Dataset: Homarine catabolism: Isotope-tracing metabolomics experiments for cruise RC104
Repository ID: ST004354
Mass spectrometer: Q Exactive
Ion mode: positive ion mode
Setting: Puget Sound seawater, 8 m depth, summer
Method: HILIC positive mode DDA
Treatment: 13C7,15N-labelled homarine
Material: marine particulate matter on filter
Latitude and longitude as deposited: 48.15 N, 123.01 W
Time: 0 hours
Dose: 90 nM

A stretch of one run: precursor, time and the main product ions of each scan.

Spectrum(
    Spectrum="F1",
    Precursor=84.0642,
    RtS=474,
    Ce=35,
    ms2=[
    (84.064,1000),
    (56.050,621),
    (53.906,464)
]
)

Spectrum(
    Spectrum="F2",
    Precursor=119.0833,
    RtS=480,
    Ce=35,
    ms2=[
    (60.077,1000),
    (59.069,684),
    (59.074,655),
    (58.066,467)
]
)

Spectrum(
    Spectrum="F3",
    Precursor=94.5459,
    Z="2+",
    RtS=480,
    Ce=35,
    ms2=[
    (71.030,1000),
    (82.538,270),
    (80.035,254),
    (71.530,215),
    (72.029,208),
    (81.034,73),
    (83.038,55),
    (80.535,51),
    (62.025,39),
    (83.536,38),
    (100.025,31)
]
)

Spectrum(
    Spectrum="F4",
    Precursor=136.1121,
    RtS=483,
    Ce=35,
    ms2=[
    (136.112,1000),
    (121.089,19)
]
)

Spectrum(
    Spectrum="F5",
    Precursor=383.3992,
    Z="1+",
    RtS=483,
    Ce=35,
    ms2=[
    (215.954,1000),
    (193.133,600),
    (215.967,224),
    (313.176,223),
    (56.055,152),
    (224.939,151),
    (367.108,145),
    (118.096,138),
    (61.013,136),
    (265.246,136),
    (151.847,134),
    (60.953,133),
    (77.044,131),
    (100.988,129),
    (273.050,127)
]
)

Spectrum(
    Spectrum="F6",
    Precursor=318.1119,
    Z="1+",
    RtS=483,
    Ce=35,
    ms2=[
    (313.107,1000),
    (290.091,746),
    (295.096,672),
    (248.044,529),
    (254.033,272),
    (270.064,220),
    (318.112,201),
    (272.080,181),
    (272.043,161),
    (288.075,128),
    (128.954,117),
    (219.017,112),
    (294.924,109),
    (230.033,84),
    (293.081,78),
    (201.007,65),
    (272.095,59),
    (259.124,56),
    (268.050,56),
    (286.059,55),
    (128.056,52),
    (277.050,48),
    (271.976,40),
    (224.130,39),
    (201.803,37),
    (84.899,34),
    (57.073,33)
]
)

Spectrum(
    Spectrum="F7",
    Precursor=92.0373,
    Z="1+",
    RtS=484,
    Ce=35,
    ms2=[
    (52.019,1000),
    (65.027,197),
    (66.022,112),
    (76.874,74),
    (57.939,73)
]
)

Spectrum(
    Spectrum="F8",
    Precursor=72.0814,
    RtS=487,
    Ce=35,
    ms2=[
    (72.081,1000),
    (55.055,225),
    (57.058,86),
    (56.050,10)
]
)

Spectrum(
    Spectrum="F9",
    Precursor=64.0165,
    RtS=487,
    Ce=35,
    ms2=[
    (64.019,1000),
    (57.898,740),
    (61.269,672),
    (55.833,610),
    (51.422,579)
]
)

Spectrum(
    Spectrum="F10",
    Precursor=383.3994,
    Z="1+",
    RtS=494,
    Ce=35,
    ms2=[
    (216.030,1000),
    (193.134,786),
    (216.043,457),
    (301.997,331),
    (365.207,301),
    (313.175,235),
    (112.072,233),
    (275.020,205),
    (123.142,198),
    (159.928,191),
    (240.009,184)
]
)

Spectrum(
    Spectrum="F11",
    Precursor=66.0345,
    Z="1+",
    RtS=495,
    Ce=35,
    ms2=[
    (66.035,1000),
    (58.165,30),
    (55.823,30),
    (54.914,24)
]
)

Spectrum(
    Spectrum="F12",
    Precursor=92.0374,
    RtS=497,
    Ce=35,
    ms2=[
    (52.019,1000),
    (65.027,219),
    (92.037,137),
    (55.502,69),
    (74.784,61)
]
)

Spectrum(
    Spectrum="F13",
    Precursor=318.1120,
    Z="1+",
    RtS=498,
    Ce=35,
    ms2=[
    (313.106,1000),
    (290.090,689),
    (295.096,646),
    (248.044,479),
    (318.115,290),
    (270.064,234),
    (254.033,229),
    (288.075,167),
    (272.081,166),
    (230.033,153),
    (272.044,141),
    (294.925,89),
    (128.954,88),
    (219.017,88),
    (259.124,61),
    (293.081,61),
    (226.781,55),
    (286.060,50),
    (312.935,50),
    (268.049,46),
    (216.018,41),
    (226.765,39),
    (201.007,38),
    (215.118,37),
    (211.899,36),
    (278.257,35),
    (88.080,34),
    (53.933,33)
]
)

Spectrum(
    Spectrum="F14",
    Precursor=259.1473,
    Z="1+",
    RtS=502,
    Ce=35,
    ms2=[
    (235.992,1000),
    (212.976,813),
    (217.159,259),
    (235.954,95),
    (175.112,94),
    (171.117,75)
]
)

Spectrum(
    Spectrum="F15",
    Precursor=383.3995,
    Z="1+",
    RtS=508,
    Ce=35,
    ms2=[
    (193.134,1000),
    (313.177,346),
    (165.139,345),
    (304.921,274),
    (54.982,233),
    (87.967,233),
    (311.739,227),
    (244.236,211)
]
)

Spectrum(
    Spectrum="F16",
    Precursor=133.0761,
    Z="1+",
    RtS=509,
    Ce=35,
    ms2=[
    (133.076,1000),
    (125.047,368),
    (87.027,144),
    (61.011,109),
    (93.058,78),
    (110.061,74)
]
)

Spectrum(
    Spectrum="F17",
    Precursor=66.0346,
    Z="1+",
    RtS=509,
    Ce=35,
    ms2=[
    (66.035,1000),
    (53.436,30),
    (61.061,30)
]
)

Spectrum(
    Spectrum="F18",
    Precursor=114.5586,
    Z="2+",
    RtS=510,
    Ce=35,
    ms2=[
    (72.081,1000),
    (217.781,212),
    (98.097,149),
    (79.055,130),
    (69.071,108),
    (55.055,100),
    (96.081,96),
    (70.066,92),
    (85.076,81),
    (71.069,68),
    (86.061,62),
    (72.926,55),
    (72.976,53),
    (68.904,53),
    (70.008,50),
    (141.673,48),
    (116.725,48),
    (72.949,48),
    (86.084,48),
    (72.968,47),
    (227.163,46),
    (170.839,46),
    (127.528,45),
    (52.061,44),
    (55.016,43),
    (139.870,43),
    (168.589,43),
    (84.636,42)
]
)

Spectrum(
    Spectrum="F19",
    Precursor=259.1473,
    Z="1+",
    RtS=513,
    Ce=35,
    ms2=[
    (212.977,1000),
    (230.903,854),
    (212.892,777),
    (235.992,728),
    (217.159,368),
    (235.908,207),
    (231.174,188),
    (114.092,184),
    (76.068,168),
    (61.959,161),
    (189.127,160),
    (102.970,157),
    (216.036,151),
    (161.096,151),
    (206.759,147),
    (89.963,147),
    (69.898,144),
    (249.050,136),
    (178.786,133),
    (180.999,132),
    (52.907,130),
    (55.932,115)
]
)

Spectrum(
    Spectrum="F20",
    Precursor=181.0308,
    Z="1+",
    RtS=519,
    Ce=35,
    ms2=[
    (153.009,1000),
    (134.999,861),
    (176.025,487),
    (158.015,358),
    (163.098,342),
    (89.055,122),
    (181.031,53),
    (136.064,42),
    (134.113,37),
    (116.989,30)
]
)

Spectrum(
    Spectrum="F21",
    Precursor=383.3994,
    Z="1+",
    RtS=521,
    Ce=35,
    ms2=[
    (193.134,1000),
    (57.934,523),
    (294.119,451),
    (331.293,427),
    (104.089,403),
    (270.904,397),
    (89.864,325)
]
)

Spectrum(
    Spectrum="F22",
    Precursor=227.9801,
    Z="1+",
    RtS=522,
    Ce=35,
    ms2=[
    (181.948,1000),
    (163.938,340),
    (204.964,318),
    (141.048,142),
    (104.901,129),
    (186.954,117),
    (141.000,86),
    (170.027,56),
    (95.086,54),
    (227.980,51),
    (109.101,44),
    (83.086,35),
    (175.148,33)
]
)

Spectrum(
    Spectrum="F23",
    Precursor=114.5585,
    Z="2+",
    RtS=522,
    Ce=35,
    ms2=[
    (72.081,1000),
    (98.097,212),
    (69.071,136),
    (96.081,127),
    (82.066,112),
    (79.055,110),
    (59.061,109),
    (85.077,101),
    (70.066,91),
    (55.055,64),
    (58.066,58),
    (97.065,55),
    (55.799,49),
    (224.860,49),
    (146.108,49),
    (53.649,47),
    (109.471,47),
    (85.337,44),
    (100.520,43),
    (73.204,42),
    (96.800,42),
    (97.085,42),
    (70.134,41),
    (73.886,39),
    (102.272,39)
]
)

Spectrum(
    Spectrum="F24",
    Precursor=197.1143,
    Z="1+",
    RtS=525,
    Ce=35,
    ms2=[
    (150.977,1000),
    (132.966,560),
    (168.987,294),
    (173.992,205),
    (59.061,166),
    (124.040,163),
    (180.102,129),
    (153.139,93),
    (57.071,81),
    (152.057,79),
    (168.162,65),
    (192.003,52),
    (65.925,43),
    (68.927,41),
    (70.089,40),
    (117.156,39),
    (82.017,38)
]
)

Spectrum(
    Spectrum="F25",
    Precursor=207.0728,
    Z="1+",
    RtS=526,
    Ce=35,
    ms2=[
    (143.030,1000),
    (183.964,532),
    (161.041,427),
    (100.025,363),
    (120.014,336),
    (64.930,275)
]
)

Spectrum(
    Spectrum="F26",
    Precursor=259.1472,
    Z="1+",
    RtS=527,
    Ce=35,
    ms2=[
    (230.902,1000),
    (212.892,767),
    (235.992,386),
    (254.028,310),
    (212.976,288),
    (236.017,279),
    (235.909,232),
    (179.990,219),
    (194.990,214),
    (213.001,204),
    (217.159,189),
    (161.133,164),
    (199.148,163),
    (77.924,156),
    (138.055,156),
    (161.097,152),
    (203.107,152),
    (91.898,148),
    (70.006,144),
    (194.882,144),
    (128.859,133),
    (57.071,123)
]
)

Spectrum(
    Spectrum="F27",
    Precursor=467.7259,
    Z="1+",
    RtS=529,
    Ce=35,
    ms2=[
    (124.898,1000),
    (226.812,607),
    (334.903,589),
    (334.320,493),
    (259.188,473),
    (345.073,463),
    (214.907,455),
    (180.952,450),
    (132.079,436),
    (160.172,393)
]
)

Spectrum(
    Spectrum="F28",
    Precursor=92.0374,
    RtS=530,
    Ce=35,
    ms2=[
    (52.019,1000),
    (65.027,157),
    (64.058,68),
    (54.945,62)
]
)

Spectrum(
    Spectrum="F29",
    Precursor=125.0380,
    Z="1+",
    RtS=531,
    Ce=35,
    ms2=[
    (102.022,1000),
    (120.033,719),
    (125.038,131),
    (120.014,105),
    (100.025,83),
    (84.012,81),
    (118.035,70)
]
)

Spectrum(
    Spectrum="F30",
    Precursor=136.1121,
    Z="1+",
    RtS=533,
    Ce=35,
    ms2=[
    (136.112,1000),
    (121.089,22)
]
)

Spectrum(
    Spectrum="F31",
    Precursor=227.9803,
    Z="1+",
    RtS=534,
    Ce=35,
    ms2=[
    (181.948,1000),
    (163.938,344),
    (141.048,297),
    (204.964,294),
    (104.901,126),
    (186.954,118),
    (141.000,95),
    (95.086,60),
    (170.027,57),
    (227.980,51),
    (125.071,46),
    (169.061,36),
    (109.102,34),
    (175.148,34),
    (145.927,32)
]
)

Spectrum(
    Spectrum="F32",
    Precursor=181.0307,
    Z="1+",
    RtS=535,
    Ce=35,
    ms2=[
    (153.009,1000),
    (134.999,770),
    (176.026,494),
    (158.015,309),
    (163.098,78),
    (181.031,52),
    (122.092,41),
    (116.989,40)
]
)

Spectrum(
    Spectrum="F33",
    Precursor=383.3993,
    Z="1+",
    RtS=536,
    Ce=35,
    ms2=[
    (193.134,1000),
    (67.027,301),
    (343.656,270),
    (340.922,266),
    (138.051,263),
    (61.887,249),
    (234.766,249),
    (283.086,244),
    (76.972,242),
    (128.103,238),
    (147.957,236),
    (193.090,235),
    (144.922,228),
    (102.885,225)
]
)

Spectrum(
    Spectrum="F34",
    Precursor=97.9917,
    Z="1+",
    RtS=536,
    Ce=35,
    ms2=[
    (56.966,1000)
]
)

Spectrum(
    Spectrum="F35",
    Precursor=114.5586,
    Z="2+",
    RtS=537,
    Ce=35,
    ms2=[
    (72.081,1000),
    (98.097,149),
    (96.081,135),
    (69.071,130),
    (70.066,98),
    (79.055,98),
    (55.055,95),
    (59.061,78),
    (97.065,70),
    (85.076,67),
    (97.084,66),
    (86.061,57),
    (62.381,57),
    (82.066,54),
    (103.536,51),
    (83.886,51),
    (161.098,50),
    (54.612,50),
    (60.095,49),
    (137.986,49),
    (148.978,48),
    (197.637,47),
    (155.068,46),
    (123.644,45),
    (62.013,45),
    (67.948,45),
    (91.943,45),
    (66.039,44)
]
)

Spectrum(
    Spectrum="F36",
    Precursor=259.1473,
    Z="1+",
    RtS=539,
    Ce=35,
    ms2=[
    (230.903,1000),
    (212.892,912),
    (212.977,436),
    (217.159,376),
    (235.992,349),
    (236.017,343),
    (213.001,333),
    (194.991,217),
    (254.027,206),
    (179.991,205),
    (253.920,182),
    (156.975,181),
    (133.102,180),
    (231.174,177),
    (194.882,171),
    (161.096,144),
    (204.115,142),
    (150.104,132),
    (174.986,130),
    (58.037,125),
    (203.107,124),
    (171.117,121),
    (169.182,121),
    (167.103,120),
    (175.112,119),
    (235.908,117),
    (231.011,106),
    (95.062,98)
]
)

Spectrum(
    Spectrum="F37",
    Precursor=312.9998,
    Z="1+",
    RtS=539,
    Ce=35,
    ms2=[
    (91.055,1000),
    (215.960,785),
    (193.134,389),
    (215.948,284),
    (289.972,238),
    (149.024,235),
    (56.050,158),
    (126.896,150),
    (239.138,144),
    (199.042,143),
    (176.026,139),
    (86.945,131),
    (159.207,131),
    (164.158,123),
    (149.819,120),
    (147.010,113),
    (72.997,111),
    (52.072,103)
]
)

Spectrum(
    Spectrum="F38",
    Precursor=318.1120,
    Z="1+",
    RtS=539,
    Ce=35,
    ms2=[
    (313.107,1000),
    (290.090,730),
    (295.096,670),
    (248.044,321),
    (254.033,223),
    (270.064,164),
    (288.075,161),
    (318.112,157),
    (230.033,146),
    (272.080,134),
    (272.044,129),
    (268.049,83),
    (219.017,77),
    (128.055,69),
    (313.086,69),
    (201.007,64),
    (294.863,59),
    (300.143,59),
    (277.088,56),
    (293.080,55),
    (290.892,47),
    (92.861,44),
    (146.108,41),
    (95.098,40),
    (191.938,39),
    (134.141,34)
]
)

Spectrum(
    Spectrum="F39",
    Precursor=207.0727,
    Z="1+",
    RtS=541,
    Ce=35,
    ms2=[
    (143.030,1000),
    (100.025,413),
    (184.043,350),
    (183.965,305),
    (161.041,259),
    (183.946,197),
    (120.015,189),
    (73.066,161),
    (73.058,146)
]
)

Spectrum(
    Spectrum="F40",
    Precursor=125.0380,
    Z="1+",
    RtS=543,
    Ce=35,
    ms2=[
    (102.022,1000),
    (120.033,705),
    (100.025,137),
    (120.014,116),
    (125.038,109),
    (118.035,86),
    (84.012,73)
]
)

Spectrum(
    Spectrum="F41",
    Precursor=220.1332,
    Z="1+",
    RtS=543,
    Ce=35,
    ms2=[
    (161.096,1000),
    (203.107,82),
    (215.007,49),
    (164.107,48),
    (220.133,45),
    (175.112,36),
    (214.890,34)
]
)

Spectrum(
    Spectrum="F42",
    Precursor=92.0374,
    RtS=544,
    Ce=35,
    ms2=[
    (52.019,1000),
    (65.027,188),
    (92.037,126),
    (65.044,62),
    (57.904,59),
    (66.094,58),
    (56.983,55),
    (87.104,55)
]
)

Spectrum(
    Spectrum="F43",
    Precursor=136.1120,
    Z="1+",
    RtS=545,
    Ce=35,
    ms2=[
    (136.112,1000),
    (121.089,21)
]
)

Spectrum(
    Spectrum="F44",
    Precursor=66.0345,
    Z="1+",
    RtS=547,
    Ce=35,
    ms2=[
    (66.035,1000),
    (62.848,31),
    (64.495,31),
    (52.561,26),
    (57.393,25)
]
)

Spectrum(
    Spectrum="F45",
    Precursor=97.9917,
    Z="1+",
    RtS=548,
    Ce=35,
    ms2=[
    (56.966,1000)
]
)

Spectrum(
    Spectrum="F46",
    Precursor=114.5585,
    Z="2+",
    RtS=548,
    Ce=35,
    ms2=[
    (72.081,1000),
    (220.137,157),
    (79.055,153),
    (98.097,123),
    (69.071,116),
    (85.076,114),
    (55.055,92),
    (70.066,91),
    (96.081,88),
    (97.084,87),
    (59.061,76),
    (97.065,55),
    (86.084,52),
    (86.061,50),
    (188.553,50),
    (104.164,49),
    (69.908,49),
    (100.343,46),
    (72.950,46),
    (62.732,46),
    (159.891,44),
    (69.916,44),
    (89.493,41),
    (165.166,41),
    (53.787,39),
    (94.923,39),
    (75.215,39),
    (57.335,39)
]
)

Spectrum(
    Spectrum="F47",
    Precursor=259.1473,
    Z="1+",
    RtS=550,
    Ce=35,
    ms2=[
    (230.903,1000),
    (212.892,944),
    (212.976,664),
    (253.919,375),
    (235.992,360),
    (217.159,314),
    (254.028,288),
    (236.016,247),
    (213.001,224),
    (174.985,160),
    (189.163,157),
    (194.991,155),
    (235.908,150),
    (204.109,141),
    (199.148,141),
    (194.882,127),
    (158.906,117),
    (201.127,116),
    (70.941,109),
    (80.001,102)
]
)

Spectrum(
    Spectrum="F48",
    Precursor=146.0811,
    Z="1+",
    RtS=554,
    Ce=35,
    ms2=[
    (100.076,1000),
    (146.081,841),
    (60.082,204),
    (82.066,137),
    (87.045,40)
]
)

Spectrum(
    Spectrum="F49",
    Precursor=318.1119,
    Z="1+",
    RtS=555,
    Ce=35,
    ms2=[
    (313.106,1000),
    (290.090,767),
    (295.096,750),
    (248.044,496),
    (254.033,217),
    (270.063,214),
    (318.112,206),
    (272.080,184),
    (288.075,177),
    (230.033,172),
    (272.044,171),
    (294.862,141),
    (219.943,118),
    (286.060,87),
    (219.017,76),
    (268.048,70),
    (293.080,46),
    (130.026,41),
    (128.056,39),
    (72.947,38),
    (73.035,37)
]
)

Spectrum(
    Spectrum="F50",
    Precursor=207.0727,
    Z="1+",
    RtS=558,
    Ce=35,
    ms2=[
    (143.030,1000),
    (161.041,449),
    (183.964,410),
    (100.025,404),
    (166.046,353),
    (145.050,316),
    (184.044,285),
    (183.946,260),
    (118.035,215),
    (55.890,147)
]
)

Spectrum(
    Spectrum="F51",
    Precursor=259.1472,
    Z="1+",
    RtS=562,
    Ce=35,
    ms2=[
    (212.976,1000),
    (230.902,893),
    (212.892,854),
    (235.992,821),
    (235.977,681),
    (212.953,648),
    (254.028,507),
    (213.001,504),
    (253.987,489),
    (236.016,381),
    (217.158,366),
    (194.991,275),
    (179.991,267),
    (70.066,264),
    (174.985,256),
    (235.908,253),
    (213.163,214),
    (231.175,202),
    (156.975,185),
    (253.920,181),
    (230.962,180),
    (83.929,171),
    (131.860,158),
    (115.031,130)
]
)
